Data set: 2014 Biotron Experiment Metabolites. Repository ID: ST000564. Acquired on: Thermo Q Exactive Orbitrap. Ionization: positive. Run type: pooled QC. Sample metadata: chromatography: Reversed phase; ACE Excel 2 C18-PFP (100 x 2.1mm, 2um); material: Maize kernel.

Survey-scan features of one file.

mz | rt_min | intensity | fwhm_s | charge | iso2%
83.042 | 13.90 | 1.4e5 | 2 | - | -
110.522 | 13.91 | 2.5e5 | 4 | - | -
83.081 | 13.91 | 1.8e5 | 2 | - | -
279.102 | 13.92 | 1.8e5 | 4 | 1 | -
251.070 | 13.92 | 7.5e4 | 4 | - | -
81.521 | 13.92 | 4.1e5 | 2 | - | -
240.232 | 13.93 | 2.0e5 | 32 | - | -
83.041 | 13.94 | 1.7e5 | 3 | - | -
81.521 | 13.96 | 4.2e5 | 5 | - | -
204.138 | 13.97 | 1.9e5 | 4 | 1 | -
83.042 | 13.97 | 1.3e5 | 3 | - | -
110.522 | 13.98 | 2.7e5 | 4 | - | -
311.222 | 13.98 | 1.0e5 | 6 | 1 | -
309.254 | 13.98 | 8.9e4 | 5 | - | -
89.507 | 14.00 | 2.5e5 | 4 | - | -
83.081 | 14.00 | 1.7e5 | 5 | - | -
297.262 | 14.02 | 2.3e5 | 6 | - | -
83.041 | 14.02 | 1.7e5 | 2 | - | -
522.356 | 14.02 | 4.5e5 | 7 | - | -
270.243 | 14.03 | 8.2e4 | 4 | - | -
83.081 | 14.03 | 1.7e5 | 3 | - | -
83.042 | 14.03 | 1.5e5 | 2 | - | -
523.359 | 14.04 | 1.4e5 | 7 | - | -
235.169 | 14.05 | 8.2e4 | 4 | - | -
81.521 | 14.05 | 3.5e5 | 8 | - | -
209.154 | 14.05 | 1.9e5 | 4 | 1 | -
89.507 | 14.06 | 2.4e5 | 2 | - | -
243.136 | 14.06 | 7.9e4 | 5 | - | -
308.089 | 14.06 | 1.8e5 | 7 | 1 | -
221.154 | 14.06 | 9.2e4 | 5 | - | -
83.046 | 14.09 | 8.1e4 | 2 | - | -
83.053 | 14.10 | 1.6e5 | 1 | - | -
272.259 | 14.10 | 1.1e5 | 4 | - | -
101.061 | 14.10 | 8.3e4 | 3 | - | -
83.081 | 14.11 | 1.7e5 | 3 | - | -
110.522 | 14.11 | 3.1e5 | 11 | - | -
83.077 | 14.12 | 7.7e4 | 9 | - | -
83.041 | 14.13 | 1.7e5 | 2 | - | -
83.082 | 14.14 | 1.5e5 | 2 | - | -
89.507 | 14.14 | 2.4e5 | 4 | - | -
81.521 | 14.18 | 2.8e5 | 3 | - | -
89.507 | 14.18 | 2.5e5 | 2 | - | -
269.211 | 14.18 | 1.7e5 | 6 | 1 | -
83.077 | 14.19 | 7.6e4 | 3 | - | -
89.507 | 14.22 | 2.6e5 | 2 | - | -
90.507 | 14.22 | 7.7e4 | 10 | - | -
279.232 | 14.23 | 2.0e5 | 13 | - | -
83.081 | 14.23 | 1.7e5 | 2 | - | -
83.041 | 14.24 | 1.8e5 | 2 | - | -
122.072 | 14.24 | 1.1e5 | 98 | - | -
295.227 | 14.25 | 3.2e5 | 30 | - | -
634.452 | 14.25 | 1.1e5 | 10 | 1 | -
249.185 | 14.25 | 1.8e5 | 4 | 1 | -
81.521 | 14.27 | 2.4e5 | 11 | - | -
363.219 | 14.28 | 1.3e5 | 4 | - | -
113.071 | 14.28 | 9.2e4 | 173 | - | -
255.232 | 14.31 | 8.6e4 | 5 | - | -
590.425 | 14.31 | 1.3e5 | 10 | 1 | -
221.117 | 14.32 | 6.1e5 | 4 | 1 | -
277.180 | 14.32 | 3.1e5 | 5 | 1 | -
235.169 | 14.33 | 9.0e5 | 4 | - | -
294.207 | 14.33 | 3.1e5 | 4 | 1 | -
203.107 | 14.33 | 7.5e4 | 5 | - | -
236.173 | 14.34 | 1.5e5 | 4 | - | -
83.041 | 14.37 | 1.8e5 | 2 | - | -
134.072 | 14.37 | 8.5e4 | 124 | - | -
120.056 | 14.37 | 9.8e4 | 170 | - | -
108.056 | 14.37 | 8.8e4 | 68 | - | -
89.507 | 14.39 | 3.2e5 | 10 | - | -
294.243 | 14.39 | 1.3e5 | 24 | - | -
320.256 | 14.40 | 1.4e5 | 5 | 1 | -
546.400 | 14.40 | 1.4e5 | 11 | 1 | -
312.253 | 14.40 | 1.3e5 | 6 | - | -
280.264 | 14.40 | 1.2e5 | 5 | - | -
298.274 | 14.40 | 1.7e5 | 6 | 1 | -
101.060 | 14.40 | 7.7e4 | 2 | - | -
84.045 | 14.41 | 1.4e5 | 12 | - | -
233.190 | 14.42 | 3.4e5 | 4 | 1 | -
195.102 | 14.42 | 1.7e5 | 6 | 1 | -
218.154 | 14.42 | 3.4e5 | 4 | 1 | -
251.200 | 14.42 | 1.4e5 | 6 | - | -
161.096 | 14.42 | 7.5e4 | 4 | - | -
219.175 | 14.43 | 9.7e5 | 5 | 1 | -
132.035 | 14.43 | 8.3e4 | 27 | - | -
81.521 | 14.44 | 1.8e5 | 2 | - | -
271.227 | 14.45 | 7.6e4 | 6 | - | -
89.507 | 14.46 | 3.0e5 | 5 | - | -
74.061 | 14.46 | 1.1e6 | 277 | - | -
83.053 | 14.47 | 1.7e5 | 6 | - | -
502.375 | 14.47 | 1.4e5 | 10 | 1 | -
101.060 | 14.47 | 7.5e4 | 4 | - | -
177.164 | 14.49 | 9.7e5 | 4 | 1 | -
269.211 | 14.51 | 2.2e5 | 6 | 1 | -
81.521 | 14.51 | 1.9e5 | 4 | - | -
251.164 | 14.51 | 8.4e4 | 5 | - | -
111.541 | 14.51 | 7.4e4 | 16 | - | -
225.221 | 14.53 | 1.6e5 | 5 | 1 | -
458.347 | 14.53 | 1.2e5 | 12 | 1 | -
507.329 | 14.53 | 8.0e4 | 11 | - | -
83.045 | 14.54 | 8.0e4 | 4 | - | -
81.521 | 14.54 | 1.7e5 | 1 | - | -
419.276 | 14.58 | 8.7e4 | 11 | - | -
89.507 | 14.59 | 3.5e5 | 8 | - | -
81.521 | 14.59 | 1.8e5 | 2 | - | -
83.052 | 14.60 | 1.1e5 | 2 | - | -
463.303 | 14.60 | 9.9e4 | 11 | - | -
83.077 | 14.62 | 7.8e4 | 3 | - | -
317.209 | 14.62 | 7.5e4 | 6 | - | -
83.081 | 14.64 | 1.9e5 | 2 | - | -
81.521 | 14.64 | 1.6e5 | 4 | - | -
271.227 | 14.64 | 1.4e5 | 5 | 1 | -
253.216 | 14.64 | 9.7e4 | 6 | - | -
89.507 | 14.65 | 3.3e5 | 2 | - | -
277.180 | 14.65 | 3.1e5 | 4 | 1 | -
262.144 | 14.65 | 1.4e5 | 4 | - | -
353.268 | 14.66 | 1.1e5 | 4 | - | -
83.045 | 14.66 | 1.0e5 | 8 | - | -
98.985 | 14.67 | 1.4e5 | 1 | - | -
414.321 | 14.67 | 1.0e5 | 11 | - | -
207.080 | 14.68 | 4.1e5 | 5 | - | -
89.507 | 14.68 | 3.3e5 | 2 | - | -
221.154 | 14.69 | 1.8e5 | 4 | 1 | -
101.060 | 14.70 | 9.1e4 | 25 | - | -
346.271 | 14.71 | 8.8e4 | 5 | - | -
324.289 | 14.72 | 1.9e5 | 5 | - | -
365.136 | 14.72 | 1.4e5 | 8 | 1 | -
81.521 | 14.72 | 1.4e5 | 5 | - | -
163.075 | 14.73 | 1.1e5 | 9 | - | -
297.242 | 14.73 | 1.1e6 | 5 | 1 | 2
468.389 | 14.73 | 7.7e4 | 4 | - | -
279.232 | 14.74 | 2.1e5 | 6 | 1 | -
447.313 | 14.74 | 1.5e5 | 15 | 1 | -
97.077 | 14.75 | 4.7e5 | 232 | - | -
298.274 | 14.75 | 9.3e4 | 10 | - | -
443.240 | 14.75 | 7.9e4 | 10 | 1 | -
89.507 | 14.77 | 3.2e5 | 4 | - | -
98.985 | 14.77 | 1.6e5 | 20 | - | -
403.248 | 14.78 | 1.0e5 | 10 | - | -
110.519 | 14.80 | 7.8e4 | 31 | - | -
424.362 | 14.81 | 9.8e4 | 4 | - | -
123.049 | 14.81 | 9.6e4 | 17 | - | -
429.318 | 14.81 | 8.5e4 | 4 | - | -
310.237 | 14.82 | 1.9e5 | 5 | - | -
83.077 | 14.83 | 9.0e4 | 1 | - | -
83.081 | 14.84 | 2.1e5 | 11 | - | -
83.078 | 14.84 | 8.4e4 | 4 | - | -
149.023 | 14.85 | 4.6e5 | 6 | 1 | -
205.086 | 14.85 | 3.3e5 | 5 | 1 | -
132.531 | 14.85 | 3.0e5 | 151 | - | -
299.258 | 14.85 | 9.6e4 | 11 | - | -
132.035 | 14.85 | 7.5e4 | 6 | - | -
89.507 | 14.86 | 3.3e5 | 4 | - | -
313.143 | 14.86 | 2.5e5 | 4 | 1 | -
81.521 | 14.86 | 1.1e5 | 3 | - | -
312.253 | 14.86 | 9.3e4 | 5 | - | -
81.521 | 14.88 | 1.1e5 | 4 | - | -
89.507 | 14.89 | 3.6e5 | 5 | - | -
111.021 | 14.90 | 1.2e6 | 138 | - | -
228.232 | 14.90 | 1.7e5 | 7 | 1 | -
385.292 | 14.90 | 1.4e5 | 4 | - | -
380.336 | 14.91 | 1.2e5 | 5 | 1 | -
253.216 | 14.92 | 1.1e5 | 5 | - | -
271.227 | 14.93 | 1.4e5 | 5 | - | -
402.357 | 14.93 | 9.0e4 | 9 | - | -
742.538 | 14.93 | 8.1e4 | 54 | - | -
132.035 | 14.94 | 8.4e4 | 11 | - | -
83.053 | 14.96 | 2.2e5 | 16 | - | -
83.077 | 14.96 | 8.9e4 | 2 | - | -
341.265 | 14.97 | 1.7e5 | 5 | 1 | -
336.326 | 14.97 | 8.2e4 | 7 | - | -
81.521 | 14.97 | 9.4e4 | 2 | - | -
84.045 | 14.98 | 1.4e5 | 15 | - | -
336.310 | 14.98 | 2.2e5 | 4 | 1 | -
319.283 | 14.98 | 1.1e5 | 4 | 1 | -
83.081 | 15.00 | 1.8e5 | 4 | - | -
110.522 | 15.01 | 4.0e5 | 51 | - | -
83.041 | 15.01 | 2.1e5 | 6 | - | -
81.521 | 15.01 | 9.4e4 | 3 | - | -
90.507 | 15.02 | 8.0e4 | 38 | - | -
83.077 | 15.03 | 1.0e5 | 6 | - | -
131.534 | 15.03 | 8.9e5 | 175 | - | -
86.097 | 15.03 | 8.3e4 | 1 | - | -
89.507 | 15.04 | 3.5e5 | 7 | - | -
421.265 | 15.04 | 8.4e4 | 64 | 2 | -
413.232 | 15.05 | 1.4e5 | 12 | - | -
102.536 | 15.05 | 9.4e4 | 9 | - | -
81.521 | 15.06 | 8.2e4 | 1 | - | -
83.069 | 15.06 | 1.5e5 | 7 | - | -
83.081 | 15.08 | 2.0e5 | 6 | - | -
83.077 | 15.08 | 9.9e4 | 10 | - | -
254.248 | 15.09 | 3.8e5 | 8 | 1 | -
524.371 | 15.11 | 1.2e5 | 9 | - | -
81.521 | 15.11 | 7.8e4 | 6 | - | -
209.190 | 15.12 | 4.8e5 | 4 | 1 | -
86.097 | 15.13 | 8.2e4 | 4 | - | -
112.018 | 15.16 | 4.9e5 | 168 | - | -
81.046 | 15.17 | 2.1e5 | 160 | - | -
403.232 | 15.18 | 7.8e4 | 5 | - | -
110.522 | 15.19 | 4.3e5 | 46 | - | -
89.507 | 15.19 | 3.5e5 | 3 | - | -
